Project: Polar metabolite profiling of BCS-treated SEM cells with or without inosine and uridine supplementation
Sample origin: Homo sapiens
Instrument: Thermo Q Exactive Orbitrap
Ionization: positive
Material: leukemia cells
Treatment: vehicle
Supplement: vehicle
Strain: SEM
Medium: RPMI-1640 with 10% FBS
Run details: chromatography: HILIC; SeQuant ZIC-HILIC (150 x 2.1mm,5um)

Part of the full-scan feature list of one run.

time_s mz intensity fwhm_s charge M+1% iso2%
463 280.102 7.3e5 24 - - -
463 337.093 4.3e5 25 - - -
463 134.081 3.5e5 26 - - -
463 409.077 3.4e5 25 - - -
463 225.048 3.4e5 16 - - -
463 146.165 3.1e5 28 - - -
463 373.054 2.7e5 18 - - -
463 444.134 2.5e5 23 - - -
463 123.080 2.5e5 13 - - -
463 400.144 2.2e5 10 - - -
463 299.108 1.9e5 7 - - -
463 230.079 1.8e5 9 - - -
464 297.092 2.3e5 9 - - -
464 297.134 1.9e5 111 - - -
464 214.071 1.9e5 38 - - -
464 152.047 1.8e5 20 - - -
464 796.618 1.8e5 15 - - -
464 396.113 1.5e5 18 - - -
464 774.634 1.5e5 20 - - -
464 91.054 1.3e5 21 - - -
465 281.098 7.2e5 13 - - -
465 228.111 4.2e5 13 - - -
465 321.079 2.6e5 16 - - -
465 285.104 2.4e5 9 - - -
465 178.159 2.1e5 40 - - -
465 431.079 2.1e5 17 - - -
465 73.790 1.7e5 8 - - -
465 227.103 1.5e5 8 - - -
465 377.202 1.4e5 12 - - -
466 234.077 3.0e5 9 - - -
466 245.113 1.5e5 8 - - -
468 374.130 2.0e5 9 - - -
468 129.102 1.7e5 26 - - -
468 122.071 1.3e5 14 - - -
468 403.084 9.9e4 9 - - -
469 102.128 4.5e5 16 - - -
469 251.185 1.8e5 39 - - -
469 130.123 1.2e5 8 - - -
469 170.092 1.1e5 9 - - -
469 174.998 9.0e4 7 - - -
470 146.092 6.8e5 18 - - -
470 419.081 5.6e5 44 - - -
470 339.108 3.6e5 12 - - -
470 270.102 2.9e5 28 - - -
470 288.069 1.7e5 12 - - -
470 704.576 1.2e5 6 - - -
470 213.160 1.2e5 16 - - -
470 167.082 1.1e5 10 - - -
470 229.118 1.1e5 16 - - -
470 146.117 9.3e4 8 - - -
470 518.256 9.3e4 10 - - -
471 412.389 1.6e5 15 - - -
472 147.069 7.8e5 29 - - -
472 166.086 1.4e5 6 - - -
472 190.050 1.4e5 17 - - -
472 202.180 1.3e5 15 - - -
472 149.060 1.2e5 10 - - -
472 428.384 1.2e5 9 - - -
472 153.091 1.1e5 9 - - -
472 461.206 9.8e4 9 - - -
472 368.315 9.5e4 9 - - -
472 570.457 9.3e4 7 - - -
473 463.088 5.3e5 15 - - -
473 422.338 1.7e5 22 - - -
473 410.373 1.6e5 16 - - -
473 158.096 1.5e5 26 - - -
473 281.139 1.5e5 17 - - -
473 400.305 1.1e5 7 - - -
473 747.607 1.0e5 12 - - -
473 314.146 9.4e4 12 - - -
473 163.133 9.3e4 5 - - -
473 458.307 8.4e4 7 - - -
474 461.358 6.8e5 15 1 30 -
474 686.097 4.8e5 18 - - -
474 154.100 4.1e5 17 - - -
474 444.331 1.9e5 16 - - -
474 172.141 1.6e5 5 - - -
474 480.115 1.4e5 9 - - -
474 280.162 1.2e5 13 - - -
474 358.367 1.2e5 8 - - -
474 175.148 1.1e5 8 - - -
476 173.201 3.5e5 32 - - -
476 85.052 2.4e5 8 - - -
476 316.126 2.1e5 8 - - -
476 164.143 2.0e5 23 - - -
476 442.037 1.6e5 17 - - -
476 225.039 1.5e5 8 - - -
476 81.045 1.2e5 18 - - -
476 583.162 8.7e4 6 - - -
477 136.112 3.6e5 105 - - -
477 130.058 3.4e5 8 - - -
477 73.790 2.8e5 16 - - -
477 293.145 2.7e5 5 - - -
477 329.004 2.4e5 9 - - -
477 191.040 1.9e5 5 - - -
477 152.032 1.7e5 8 - - -
477 123.040 1.5e5 13 - - -
477 350.326 1.3e5 20 - - -
477 428.035 1.3e5 12 - - -
477 294.116 9.8e4 13 - - -
477 393.290 9.2e4 9 - - -
478 130.039 3.3e5 5 - - -
478 151.048 2.8e5 7 - - -
478 130.063 2.6e5 6 - - -
478 290.268 1.6e5 16 - - -
478 263.002 1.6e5 15 - - -
478 163.075 1.6e5 23 - - -
478 809.521 1.6e5 7 - - -
478 150.112 1.5e5 17 - - -
478 138.091 1.4e5 10 - - -
479 298.039 3.1e5 13 - - -
479 620.435 2.6e5 15 - - -
479 169.986 2.2e5 7 - - -
479 190.119 2.2e5 16 - - -
479 159.113 2.0e5 31 - - -
479 409.089 1.6e5 21 - - -
479 371.315 1.4e5 12 - - -
479 506.257 1.0e5 15 - - -
479 315.174 8.8e4 9 - - -
480 147.125 7.9e5 5 - - -
480 130.041 7.2e5 14 - - -
480 147.066 6.9e5 14 - - -
480 130.042 6.3e5 16 - - -
480 147.089 4.4e5 8 - - -
480 85.052 4.1e5 6 - - -
480 193.159 1.5e5 17 - - -
480 71.939 1.3e5 15 - - -
481 112.039 3.1e5 13 - - -
481 300.201 1.7e5 17 - - -
481 133.057 1.5e5 8 - - -
481 548.504 1.3e5 15 - - -
481 344.227 1.2e5 12 - - -
481 111.055 1.1e5 13 - - -
483 526.431 1.6e5 31 - - -
484 507.126 3.8e5 14 1 47 -
484 273.018 3.7e5 11 - - -
484 126.017 2.8e5 5 - - -
484 376.051 2.2e5 8 - - -
484 449.050 2.0e5 13 - - -
484 112.023 1.9e5 20 - - -
484 387.053 1.6e5 13 - - -
485 523.048 6.7e5 13 - - -
485 85.028 4.2e5 8 - - -
485 501.066 3.9e5 10 1 43 -
485 92.016 3.4e5 15 - - -
485 361.182 2.9e5 26 - - -
485 264.071 2.3e5 21 - - -
485 75.031 2.2e5 16 - - -
485 151.097 1.9e5 10 - - -
485 394.352 1.8e5 32 - - -
485 197.044 1.4e5 15 - - -
485 400.144 1.2e5 13 - - -
485 173.092 1.2e5 10 - - -
486 167.048 8.0e5 14 - - -
486 146.980 8.0e5 24 - - -
486 365.071 5.5e5 13 - - -
486 108.011 4.1e5 18 - - -
486 248.076 2.5e5 22 - - -
486 775.070 2.5e5 8 - - -
486 143.049 2.4e5 10 - - -
486 736.100 2.3e5 15 - - -
486 626.079 2.2e5 9 - - -
486 521.994 2.1e5 13 - - -
486 297.081 2.1e5 10 - - -
486 127.019 2.1e5 21 - - -
486 200.068 2.1e5 16 - - -
486 470.076 1.9e5 9 - - -
486 734.566 1.8e5 14 - - -
486 427.100 1.5e5 22 - - -
486 168.069 1.4e5 8 - - -
486 84.065 9.8e4 11 - - -
487 398.032 5.9e5 13 - - -
487 127.021 3.6e5 10 - - -
487 130.065 3.2e5 13 - - -
487 758.080 2.7e5 16 - - -
487 147.095 2.6e5 18 - - -
487 473.119 2.6e5 14 - - -
487 230.027 2.4e5 18 - - -
487 485.075 2.2e5 17 - - -
487 861.113 1.5e5 10 - - -
487 392.062 1.4e5 8 - - -
487 362.020 1.1e5 8 - - -
488 365.105 6.7e5 18 - - -
488 253.091 3.3e5 17 - - -
488 253.032 2.0e5 11 - - -
488 380.088 2.0e5 18 - - -
488 708.487 1.9e5 30 - - -
488 411.076 1.8e5 9 - - -
488 91.058 1.8e5 17 - - -
488 387.035 1.8e5 7 - - -
488 347.096 1.4e5 13 - - -
488 174.128 1.4e5 10 - - -
489 323.060 3.8e5 18 - - -
489 301.114 3.3e5 11 - - -
489 540.045 3.2e5 16 - - -
489 611.085 3.1e5 15 - - -
489 400.015 2.4e5 17 - - -
489 272.043 2.1e5 11 - - -
489 349.074 2.0e5 11 - - -
489 115.039 2.0e5 15 - - -
489 126.059 2.0e5 16 - - -
489 419.110 1.9e5 28 - - -
489 774.597 1.2e5 15 - - -
491 486.071 6.7e5 20 - - -
491 266.086 6.6e5 20 - - -
491 296.097 2.5e5 18 - - -
491 154.050 2.0e5 17 - - -
491 405.099 2.0e5 13 - - -
491 217.082 1.8e5 11 - - -
491 377.051 1.4e5 9 - - -
491 156.077 1.1e5 9 - - -
492 274.092 2.5e5 16 - - -
492 125.090 1.9e5 31 - - -
492 377.028 1.9e5 16 - - -
492 212.164 1.6e5 9 - - -
492 144.029 1.5e5 6 - - -
492 312.092 1.2e5 17 - - -
493 166.071 7.9e5 19 - - -
493 351.055 4.1e5 18 - - -
493 324.092 3.7e5 17 - - -
493 173.056 3.4e5 19 - - -
493 385.043 3.2e5 16 - - -
493 433.094 3.0e5 23 - - -
493 398.016 3.0e5 18 - - -
493 633.067 2.5e5 22 - - -
493 347.071 2.4e5 13 - - -
493 235.634 2.0e5 10 - - -
493 337.073 1.9e5 21 - - -
493 121.069 1.8e5 16 - - -
493 539.038 1.8e5 11 - - -
493 389.011 1.8e5 14 - - -
493 275.087 1.7e5 14 - - -
493 295.211 1.3e5 34 - - -
493 292.102 1.2e5 11 - - -
493 190.050 1.2e5 6 - - -
493 245.194 1.1e5 7 - - -
493 398.049 1.0e5 6 - - -
494 133.068 5.3e5 7 - - -
494 206.066 5.3e5 16 - - -
494 293.084 5.0e5 15 - - -
494 354.336 4.5e5 7 - - -
494 111.008 4.5e5 16 - - -
494 393.082 4.3e5 18 - - -
494 148.082 4.2e5 7 - - -
494 231.097 3.9e5 18 - - -
494 416.060 3.7e5 16 - - -
494 247.092 3.5e5 13 - - -
494 399.033 3.3e5 16 - - -
494 214.032 3.3e5 20 - - -
494 128.034 3.0e5 23 - - -
494 508.072 3.0e5 18 - - -
494 218.066 2.8e5 15 - - -
494 477.083 2.7e5 15 - - -
494 305.049 2.7e5 16 - - -
494 376.067 2.5e5 13 - - -
494 395.027 2.3e5 11 - - -
494 301.053 2.2e5 21 - - -
494 284.097 1.7e5 6 - - -
494 305.086 1.5e5 8 - - -
494 444.134 1.4e5 8 - - -
494 258.054 1.3e5 10 - - -
494 162.076 1.3e5 8 - - -
494 350.071 1.0e5 7 - - -
495 435.019 5.1e5 14 - - -
495 567.057 4.3e5 17 - - -
495 322.076 3.4e5 11 - - -
495 461.016 3.4e5 9 - - -
495 459.074 2.9e5 48 - - -
495 321.079 2.6e5 16 - - -
495 134.045 2.4e5 13 - - -
495 257.076 2.1e5 16 - - -
495 426.104 2.0e5 8 - - -
495 472.129 1.7e5 13 - - -
495 271.043 1.7e5 13 - - -
495 415.028 1.6e5 10 - - -
495 255.058 1.6e5 5 - - -
495 244.165 1.2e5 10 - - -
495 78.067 1.2e5 16 - - -
495 170.118 1.1e5 7 - - -
496 172.060 3.5e5 11 - - -
496 293.097 3.1e5 20 - - -
496 506.072 2.9e5 15 - - -
496 164.055 2.2e5 18 - - -
496 240.048 1.9e5 14 - - -
496 197.056 1.7e5 8 - - -
496 370.097 1.4e5 11 - - -
496 111.055 1.2e5 8 - - -
497 113.023 7.1e5 17 - - -
497 159.029 5.7e5 18 - - -
497 347.058 4.7e5 18 - - -
497 321.092 4.0e5 11 - - -
497 418.960 3.7e5 17 - - -
497 375.052 3.4e5 15 - - -
497 97.028 3.0e5 18 - - -
497 345.042 2.9e5 10 - - -
497 133.101 2.1e5 15 - - -
497 182.081 1.6e5 8 - - -
497 566.060 1.5e5 10 - - -
497 431.059 1.2e5 6 - - -
497 147.090 1.2e5 8 - - -
499 393.102 8.2e5 28 - - -
499 255.016 8.0e5 19 - - -
499 86.060 7.5e5 22 - - -
499 743.088 6.5e5 13 1 38 -
499 342.102 6.4e5 31 - - -
499 215.066 3.1e5 17 - - -
499 742.091 3.0e5 16 - - -
499 310.039 2.0e5 20 - - -
499 284.028 1.9e5 9 - - -
499 185.056 1.8e5 9 - - -
499 277.102 1.7e5 10 - - -
499 417.066 1.3e5 11 - - -
499 543.976 1.1e5 9 - - -
499 436.022 1.1e5 11 - - -
500 98.984 6.4e5 5 - - -
500 88.039 6.3e5 11 - - -
500 551.073 5.0e5 23 - - -
500 245.076 4.3e5 9 - - -
500 291.068 3.9e5 17 - - -
500 136.039 3.1e5 28 - - -
500 492.114 2.9e5 7 - - -
500 386.092 2.3e5 17 - - -
500 415.084 2.0e5 11 - - -
500 396.094 1.9e5 9 - - -
501 375.040 7.5e5 33 1 26 -
501 165.087 7.5e5 14 - - -
501 130.090 5.4e5 11 - - -
501 134.058 3.5e5 15 - - -
501 219.097 3.1e5 16 - - -
501 106.086 3.0e5 26 - - -
501 185.092 2.8e5 21 - - -
501 157.061 2.3e5 13 - - -
501 488.358 2.3e5 16 - - -
501 391.047 1.7e5 11 - - -
501 90.091 1.2e5 8 - - -
502 148.011 7.7e5 10 - - -
502 416.067 3.0e5 6 - - -
503 74.024 6.6e5 16 - - -
503 166.063 3.4e5 15 - - -
503 80.973 3.1e5 19 - - -
504 294.081 5.3e5 25 - - -
504 102.128 4.4e5 10 - - -
504 507.114 4.3e5 15 - - -
504 268.102 4.0e5 28 - - -
504 71.073 2.9e5 10 - - -
504 75.031 2.3e5 18 - - -
505 76.039 5.4e5 10 - - -
507 107.065 4.5e5 11 - - -
507 331.069 3.7e5 6 - - -
507 80.049 3.2e5 17 - - -
507 566.105 3.0e5 9 - - -
507 119.086 2.8e5 49 - - -
508 222.029 7.7e5 11 - - -
508 389.120 6.3e5 8 - - -
508 153.071 4.0e5 14 - - -
508 170.042 3.6e5 7 - - -
508 395.160 3.5e5 14 - - -
509 89.055 4.6e5 14 - - -
509 138.055 2.1e5 16 - - -
510 184.046 6.0e5 7 - - -
510 71.073 4.1e5 14 - - -
510 130.033 2.0e5 5 - - -
511 339.107 5.7e5 14 - - -
511 148.072 5.3e5 10 - - -
511 187.080 3.1e5 23 - - -
511 184.042 2.7e5 14 - - -
511 151.068 2.7e5 11 - - -
512 238.045 3.0e5 10 - - -
513 186.052 4.5e5 16 - - -
513 220.081 4.0e5 15 - - -
515 427.099 7.0e5 15 - - -
515 165.087 3.8e5 6 - - -
515 392.062 2.9e5 14 - - -
515 532.385 2.4e5 83 - - -
515 576.410 2.3e5 156 - - -
515 414.104 2.1e5 8 - - -
515 379.086 2.0e5 67 - - -
516 710.116 6.3e5 11 - - -
516 148.014 3.9e5 10 - - -
516 375.092 2.8e5 11 - - -
516 198.053 2.8e5 15 - - -
516 130.011 2.5e5 13 - - -
516 281.061 2.2e5 34 - - -
517 689.136 8.3e5 17 - - -
517 184.009 7.9e5 10 - - -
517 176.055 5.5e5 13 - - -
517 426.103 2.7e5 11 - - -
517 158.045 2.6e5 14 - - -
517 120.044 2.5e5 33 - - -
517 309.227 2.2e5 66 - - -
518 280.136 7.4e5 196 - - -
518 184.091 4.6e5 6 - - -
518 358.097 3.4e5 10 - - -
518 184.050 2.6e5 9 - - -
518 692.140 2.1e5 14 - - -
518 79.043 1.7e5 14 - - -
518 151.096 1.5e5 155 - - -
518 242.066 1.5e5 11 - - -
518 123.080 1.0e5 8 - - -
519 307.078 3.0e5 18 - - -
